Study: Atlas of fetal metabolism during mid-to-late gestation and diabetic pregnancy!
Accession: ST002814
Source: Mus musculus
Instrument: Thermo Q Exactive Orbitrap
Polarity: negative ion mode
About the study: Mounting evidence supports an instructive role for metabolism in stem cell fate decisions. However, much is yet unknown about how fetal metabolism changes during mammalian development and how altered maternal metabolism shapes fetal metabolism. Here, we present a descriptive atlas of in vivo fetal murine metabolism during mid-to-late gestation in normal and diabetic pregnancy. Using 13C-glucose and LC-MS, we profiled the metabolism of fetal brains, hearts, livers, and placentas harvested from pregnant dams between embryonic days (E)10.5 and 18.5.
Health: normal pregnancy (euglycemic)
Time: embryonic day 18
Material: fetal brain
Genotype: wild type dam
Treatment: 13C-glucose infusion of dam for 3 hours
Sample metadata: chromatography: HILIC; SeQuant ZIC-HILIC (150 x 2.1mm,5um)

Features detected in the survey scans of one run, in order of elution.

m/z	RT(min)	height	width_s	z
117.0180	8.66	5.0e6	19	-
118.0213	8.66	1.4e6	19	-
119.0247	8.66	7.8e5	16	-
168.9896	8.66	2.9e5	19	1
120.0280	8.66	2.0e5	19	1
112.0390	8.71	8.3e5	35	1
190.0169	8.71	6.9e5	35	-
140.0533	8.76	2.8e5	12	-
78.9576	8.81	1.8e6	16	-
140.0281	8.81	4.1e5	19	-
139.9916	8.81	3.6e5	19	-
303.0122	8.81	3.2e5	22	-
140.0054	8.81	3.0e5	22	-
140.0046	8.81	2.9e5	12	-
140.0104	8.87	3.5e7	22	1
281.0304	8.87	5.0e6	19	1
422.0492	8.87	4.6e5	19	-
704.0869	8.87	3.3e5	16	-
444.0311	8.87	2.7e5	19	-
563.0678	8.87	2.6e5	16	-
845.1061	8.87	2.0e5	12	-
145.0129	8.92	3.1e6	16	-
146.0163	8.92	8.3e5	16	-
101.0230	8.92	7.1e5	16	-
147.0197	8.92	6.3e5	16	-
139.9664	8.92	3.7e5	19	-
253.0494	8.92	3.5e5	34	1
102.0264	8.92	2.3e5	16	-
347.0390	8.92	1.9e5	19	-
407.1063	8.92	1.9e5	15	-
320.0744	8.97	5.7e6	16	1
221.0592	8.97	1.9e6	16	1
239.0336	8.97	1.4e6	22	1
193.0343	8.97	1.1e6	16	1
217.9882	8.97	5.9e5	15	-
219.0613	8.97	4.2e5	12	1
361.0063	8.97	3.0e5	12	-
266.0877	8.97	2.8e5	19	-
362.0785	8.97	2.7e5	15	-
246.0725	8.97	2.7e5	12	-
342.0562	8.97	1.9e5	16	-
333.0585	9.02	3.5e6	12	1
367.1043	9.02	3.5e6	12	1
237.9880	9.02	3.4e6	15	1
78.9576	9.02	1.8e6	22	-
366.1080	9.02	9.2e5	12	-
229.0110	9.02	5.9e5	16	1
319.0361	9.02	5.6e5	15	-
322.0438	9.02	4.3e5	19	1
379.0070	9.02	2.7e5	12	-
364.0644	9.02	2.4e5	12	-
136.0318	9.02	2.2e5	61	-
400.9887	9.02	2.2e5	12	-
397.0785	9.02	2.1e5	19	-
170.9958	9.02	1.9e5	86	-
179.0549	9.07	3.2e7	22	1
277.0324	9.07	2.0e7	12	1
259.0219	9.07	3.3e6	19	1
174.9458	9.07	2.1e6	19	-
285.0183	9.07	1.7e6	16	1
395.0627	9.07	7.3e5	22	1
359.1188	9.07	7.1e5	19	1
161.0443	9.07	5.5e5	22	1
355.0096	9.07	4.9e5	19	-
284.0219	9.07	4.2e5	16	-
404.0525	9.07	4.0e5	19	-
335.9648	9.07	3.9e5	16	-
220.8829	9.07	3.8e5	16	-
140.9160	9.07	3.8e5	16	-
357.9467	9.07	2.8e5	19	-
252.9236	9.07	2.5e5	19	-
259.9701	9.07	2.5e5	19	-
262.0320	9.07	2.4e5	19	-
194.9454	9.12	2.0e7	15	1
96.9682	9.12	1.5e7	22	-
176.9348	9.12	6.1e6	15	-
254.9127	9.12	2.5e6	19	-
356.9986	9.12	1.5e6	19	1
133.0528	9.12	4.9e5	28	-
238.8936	9.12	4.5e5	16	-
236.9020	9.12	4.0e5	15	-
117.0089	9.12	3.9e5	12	-
179.1197	9.12	3.0e5	12	-
265.0421	9.12	2.5e5	22	-
292.9229	9.17	4.1e6	19	-
321.0625	9.17	2.1e6	15	1
445.0521	9.17	2.0e6	16	1
132.9719	9.17	5.8e5	22	-
334.8789	9.17	5.6e5	19	-
320.0664	9.17	4.2e5	19	-
132.9964	9.17	3.6e5	29	-
216.9275	9.17	3.1e5	28	-
133.0303	9.17	3.1e5	25	-
299.0143	9.17	3.0e5	28	-
560.1388	9.17	2.4e5	15	1
352.8893	9.17	2.1e5	22	-
133.0129	9.23	5.5e7	19	-
134.0162	9.23	1.6e7	19	-
135.0196	9.23	8.7e6	19	1
115.0024	9.23	3.9e6	19	-
